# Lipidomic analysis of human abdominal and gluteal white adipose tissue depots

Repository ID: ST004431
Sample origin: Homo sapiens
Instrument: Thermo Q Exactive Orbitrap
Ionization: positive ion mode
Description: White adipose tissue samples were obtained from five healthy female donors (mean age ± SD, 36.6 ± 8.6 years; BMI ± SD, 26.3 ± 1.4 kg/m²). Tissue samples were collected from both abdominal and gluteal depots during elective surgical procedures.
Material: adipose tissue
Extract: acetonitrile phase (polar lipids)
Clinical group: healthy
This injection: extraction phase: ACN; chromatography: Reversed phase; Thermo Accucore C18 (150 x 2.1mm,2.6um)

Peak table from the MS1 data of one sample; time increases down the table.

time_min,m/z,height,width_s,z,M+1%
6.17,482.3784,5.6e4,42,-,-
6.17,513.4200,5.3e4,29,-,-
6.17,482.8571,5.1e4,104,-,-
6.22,481.2855,4.2e5,56,1,30
6.22,561.8666,7.3e4,253,-,-
6.22,301.9011,5.1e4,13,-,-
6.22,370.1293,4.8e4,24,-,-
6.22,341.2331,4.5e4,13,-,-
6.26,728.5899,3.5e5,48,1,52
6.26,497.2595,1.1e5,50,-,-
6.26,454.4631,6.0e4,26,-,-
6.26,298.2465,5.1e4,61,-,-
6.30,751.6215,2.2e5,19,1,38
6.30,499.3060,8.7e4,69,-,-
6.30,391.8302,6.2e4,98,-,-
6.30,265.2170,5.0e4,53,-,-
6.30,295.2127,4.7e4,32,-,-
6.35,376.3154,4.8e5,11,2,48
6.35,707.5954,3.5e5,11,1,44
6.35,684.5640,3.3e5,45,1,40
6.35,546.4378,5.9e4,34,-,-
6.39,457.2728,4.4e5,56,1,31
6.39,726.4343,1.1e5,53,-,-
6.39,747.3640,8.6e4,40,-,-
6.39,661.4672,6.4e4,24,-,-
6.39,437.4367,5.6e4,24,-,-
6.39,430.8548,5.2e4,24,-,-
6.43,822.4840,4.4e5,11,-,-
6.43,801.5542,4.3e5,13,-,-
6.43,744.4453,3.4e5,40,1,46
6.43,640.5373,3.1e5,45,1,40
6.43,731.3897,2.4e5,45,1,31
6.43,749.4005,2.2e5,26,1,36
6.43,772.4771,1.0e5,21,-,-
6.43,374.5795,5.5e4,24,-,-
6.43,420.2976,5.1e4,32,-,-
6.43,552.3933,4.7e4,19,-,-
6.43,282.2800,4.5e4,48,-,-
6.48,741.4944,3.5e5,21,-,-
6.48,716.4027,3.5e5,16,1,72
6.48,711.4474,2.5e5,13,-,-
6.48,324.3270,1.2e5,66,-,-
6.48,656.5109,7.5e4,21,-,-
6.48,743.5037,6.4e4,13,-,-
6.52,712.4544,5.0e5,11,-,-
6.52,639.3661,4.1e5,11,-,-
6.52,696.4359,4.0e5,16,1,36
6.52,606.3338,3.4e5,11,-,-
6.52,695.4279,3.1e5,11,-,-
6.52,319.2273,1.5e5,11,-,-
6.52,694.4202,1.4e5,13,-,-
6.52,739.4790,8.1e4,13,-,-
6.52,293.1746,6.9e4,98,-,-
6.52,260.1580,5.5e4,114,-,-
6.57,774.5666,4.6e5,29,1,41
6.57,596.5113,3.1e5,45,1,37
6.57,386.4003,1.2e5,50,-,-
6.57,453.3442,4.7e4,77,-,-
6.61,589.8389,5.3e4,40,-,-
6.61,475.3110,5.0e4,29,-,-
6.61,252.2177,4.7e4,45,-,-
6.66,796.5497,1.1e5,16,-,-
6.66,417.8041,5.4e4,91,-,-
6.66,513.4201,5.0e4,27,-,-
6.66,822.5666,4.6e4,16,-,-
6.70,923.5784,3.4e5,8,-,-
6.70,818.5923,2.9e5,29,1,49
6.70,490.4029,2.6e5,37,-,-
6.70,368.8836,2.2e5,347,-,-
6.70,301.9011,5.2e4,48,-,-
6.75,552.4851,3.4e5,45,1,29
6.75,495.8911,1.3e5,27,2,60
6.75,399.3481,6.7e4,50,-,-
6.75,334.8765,6.3e4,149,-,-
6.75,301.2939,5.1e4,139,-,-
6.79,368.2208,5.3e4,53,-,-
6.83,502.4117,2.2e5,40,1,33
6.83,556.8616,1.5e5,240,-,-
6.83,471.2886,1.5e5,45,1,32
6.83,426.8427,1.1e5,317,-,-
6.83,556.4226,7.2e4,21,-,-
6.83,389.9236,6.3e4,16,-,-
6.83,546.8331,5.7e4,128,-,-
6.88,478.3907,4.2e5,64,1,32
6.88,508.4589,3.3e5,40,1,35
6.88,798.5663,2.2e5,43,1,49
6.88,507.3682,6.1e4,21,-,-
6.92,453.8624,9.5e4,339,-,-
6.92,651.8681,8.8e4,221,-,-
6.92,746.5647,5.5e4,32,-,-
6.92,356.3897,5.2e4,109,-,-
6.92,647.3858,5.2e4,64,-,-
6.97,415.3697,9.7e4,13,-,-
6.97,580.2300,5.9e4,21,-,-
7.01,517.9041,1.2e5,48,-,-
7.01,784.5874,7.4e4,99,-,-
7.01,521.8509,6.5e4,202,-,-
7.01,562.8193,6.2e4,130,-,-
7.01,630.8066,5.4e4,85,-,-
7.01,426.3952,5.2e4,19,-,-
7.01,430.8551,4.4e4,29,-,-
7.06,327.2538,5.1e5,40,1,20
7.06,464.4324,2.7e5,43,1,31
7.06,326.3427,2.4e5,51,-,-
7.06,647.5138,2.1e5,13,-,-
7.06,437.8763,1.6e5,279,-,-
7.06,756.5561,1.2e5,13,-,-
7.06,460.3648,1.1e5,186,-,-
7.06,422.8828,1.0e5,277,-,-
7.06,311.9298,9.6e4,301,-,-
7.06,340.9326,4.3e4,64,-,-
7.06,481.3306,4.2e4,19,-,-
7.10,300.8961,2.9e5,371,-,-
7.10,420.8861,2.9e5,298,-,-
7.10,447.9053,2.7e5,279,-,-
7.10,515.8933,1.6e5,253,-,-
7.10,505.8650,1.1e5,261,-,-
7.10,782.5727,9.5e4,40,-,-
7.10,964.7836,7.8e4,16,-,-
7.10,683.3686,7.6e4,56,-,-
7.10,478.8453,7.2e4,229,-,-
7.10,365.2786,6.7e4,29,-,-
7.10,572.4897,6.7e4,90,-,-
7.10,257.1003,6.4e4,74,-,-
7.10,294.2414,6.2e4,74,-,-
7.10,601.4417,5.4e4,75,-,-
7.10,396.9080,5.4e4,107,-,-
7.10,532.8835,4.5e4,35,-,-
7.14,971.7543,1.3e5,27,1,57
7.14,518.4064,1.3e5,72,-,-
7.14,530.4430,1.3e5,53,-,-
7.14,504.8609,1.2e5,290,-,-
7.14,358.8549,1.1e5,368,-,-
7.14,385.8739,1.1e5,384,-,-
7.14,400.4162,9.3e4,37,-,-
7.14,494.8309,8.9e4,304,-,-
7.14,355.0707,8.8e4,24,-,-
7.14,410.8574,8.7e4,320,-,-
7.14,558.8585,6.3e4,99,-,-
7.14,445.1219,6.2e4,16,-,-
7.14,810.6087,6.1e4,48,-,-
7.14,360.8516,5.3e4,35,-,-
7.14,373.9010,5.1e4,40,-,-
7.14,326.2333,5.0e4,83,-,-
7.14,411.1203,4.9e4,93,-,-
7.14,511.8210,4.8e4,82,-,-
7.14,284.9109,4.6e4,37,-,-
7.14,439.8733,4.4e4,53,-,-
7.19,673.5299,2.9e5,13,1,34
7.19,647.4245,2.7e5,8,-,-
7.19,371.1023,1.8e5,29,-,-
7.19,612.1654,1.4e5,24,1,52
7.19,710.4926,1.3e5,11,-,-
7.19,969.7393,9.7e4,16,-,-
7.19,759.5749,6.2e4,24,-,-
7.19,370.2959,5.6e4,86,-,-
7.19,558.4743,5.5e4,16,-,-
7.19,272.1865,5.2e4,16,-,-
7.19,302.2335,4.8e4,45,-,-
7.23,436.8719,1.8e5,296,-,-
7.23,573.8514,9.4e4,253,-,-
7.23,490.8709,7.1e4,195,-,-
7.23,412.8543,6.1e4,130,-,-
7.23,516.3922,5.6e4,157,-,-
7.23,427.8477,5.4e4,74,-,-
7.23,429.2614,5.4e4,83,-,-
7.28,420.4061,2.4e5,43,1,30
7.28,572.8482,9.3e4,250,-,-
7.28,403.3793,8.8e4,40,-,-
7.28,359.2057,8.1e4,368,-,-
7.28,760.5847,5.6e4,91,-,-
7.28,628.4989,5.5e4,163,-,-
7.28,642.4719,5.0e4,45,-,-
7.28,272.2229,4.3e4,40,-,-
7.37,270.3163,5.6e4,115,-,-
7.41,776.5804,1.5e5,19,-,-
7.41,317.1158,6.6e4,126,-,-
7.41,510.3579,5.6e4,11,-,-
7.41,341.2696,5.0e4,62,-,-
7.41,786.6030,4.8e4,19,-,-
7.41,495.8351,4.0e4,53,-,-
7.45,583.3789,3.2e5,347,-,-
7.45,537.3149,2.4e5,11,-,-
7.45,644.4950,7.0e4,189,-,-
7.45,496.5105,5.9e4,51,-,-
7.45,557.4142,4.9e4,43,-,-
7.45,295.2127,4.7e4,66,-,-
7.45,557.4457,4.0e4,29,-,-
7.50,426.3228,1.6e5,21,-,-
7.50,775.5702,1.4e5,32,-,-
7.50,851.6383,1.4e5,13,-,-
7.50,915.6701,9.2e4,13,-,-
7.50,376.3796,9.1e4,43,-,-
7.50,702.5391,7.8e4,152,-,-
7.50,859.6089,7.1e4,29,-,-
7.50,363.3114,5.2e4,93,-,-
7.50,864.7665,5.1e4,51,-,-
7.50,291.1954,4.6e4,80,-,-
7.54,359.3531,1.1e5,43,-,-
7.54,760.8240,5.2e4,86,-,-
